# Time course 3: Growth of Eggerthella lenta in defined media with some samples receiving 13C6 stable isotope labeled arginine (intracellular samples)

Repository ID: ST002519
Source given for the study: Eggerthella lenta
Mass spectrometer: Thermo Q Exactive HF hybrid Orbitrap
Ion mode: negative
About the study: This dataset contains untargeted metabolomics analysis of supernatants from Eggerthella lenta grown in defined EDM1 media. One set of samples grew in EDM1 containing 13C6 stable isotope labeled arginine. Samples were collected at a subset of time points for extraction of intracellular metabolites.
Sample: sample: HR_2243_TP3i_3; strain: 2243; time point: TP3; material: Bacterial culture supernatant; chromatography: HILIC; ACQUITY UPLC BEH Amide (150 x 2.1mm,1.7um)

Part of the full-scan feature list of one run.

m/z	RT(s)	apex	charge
111.0200	343	1.6e5	-
212.1338	343	1.8e4	-
130.0509	345	1.5e5	-
148.0438	345	5.5e4	-
84.0092	345	4.8e4	-
187.8526	345	1.7e4	-
165.8917	345	3.3e4	-
283.0970	345	3.2e4	-
305.0793	345	3.0e4	-
366.0318	345	3.0e4	-
288.0889	345	2.4e4	-
189.8660	345	2.4e4	-
134.8944	345	1.6e4	-
162.8785	345	1.6e4	-
190.9784	345	1.6e4	-
128.0620	345	1.5e4	-
162.8022	346	1.5e4	-
91.0002	347	2.1e4	-
150.0561	349	2.3e4	-
190.9761	349	1.7e4	-
102.0197	349	1.1e5	-
187.8712	349	2.0e4	-
167.8890	349	2.0e4	-
128.0086	349	1.5e4	-
101.9809	350	2.8e4	-
99.0089	350	2.7e4	-
189.9084	350	1.9e4	-
113.0087	350	1.6e4	-
140.9861	351	7.0e4	-
364.8728	351	1.7e4	-
273.1280	352	1.9e5	1
94.9808	352	1.1e5	-
177.9032	352	1.9e4	-
116.0717	356	1.7e5	-
187.9061	356	2.7e4	-
264.9475	356	2.7e4	-
212.0161	356	1.9e4	-
190.8783	356	1.5e4	-
130.0510	357	1.4e5	-
102.0197	357	1.1e5	-
240.9111	357	7.2e4	-
339.8385	357	4.7e4	-
187.8124	360	3.4e4	-
189.8084	360	2.0e4	-
197.9632	363	4.4e4	-
63.9926	363	1.9e4	-
113.0076	364	2.4e4	-
187.8533	364	1.8e4	-
114.0561	364	3.0e4	-
129.9758	367	7.7e4	-
146.9713	367	1.5e4	-
189.8117	367	2.3e4	-
112.9641	367	2.1e4	-
357.8807	367	2.0e4	-
223.9087	367	1.6e4	-
116.9964	367	1.5e4	-
118.0510	368	2.1e5	-
185.8658	368	1.9e5	-
130.0510	368	1.4e5	-
158.8468	368	1.2e5	-
315.8336	368	6.5e4	-
240.1622	368	1.6e4	-
143.8651	369	1.7e5	-
170.9970	369	1.5e5	-
386.8416	369	1.1e5	-
317.8305	369	5.7e4	-
340.8360	369	4.7e4	-
341.8360	369	2.3e4	-
212.1318	369	2.1e4	-
193.0700	369	1.7e4	-
279.8569	369	1.7e4	-
165.0751	369	1.6e4	-
316.8331	369	1.5e4	-
160.8793	370	3.0e4	-
162.8771	370	2.9e4	-
398.7948	370	2.9e4	-
189.9058	370	2.4e4	-
139.8728	370	2.0e4	-
240.8555	370	2.0e4	-
165.0225	370	9.5e4	1
140.9862	370	7.2e4	-
214.1465	370	2.9e4	-
244.0723	370	1.9e4	-
191.9285	370	1.6e4	-
134.8949	370	1.5e4	-
61.9796	371	4.9e4	-
267.0739	371	3.9e4	1
124.9840	373	1.6e5	-
184.0325	373	8.0e4	-
157.0135	373	6.5e4	-
279.0576	373	4.6e4	-
280.0611	373	4.5e4	-
185.0358	373	3.9e4	-
80.9749	373	3.3e4	-
175.9814	373	3.3e4	-
252.0387	373	3.0e4	-
253.0420	373	3.0e4	-
158.0168	373	3.0e4	-
307.0803	373	3.0e4	-
129.9945	373	2.8e4	-
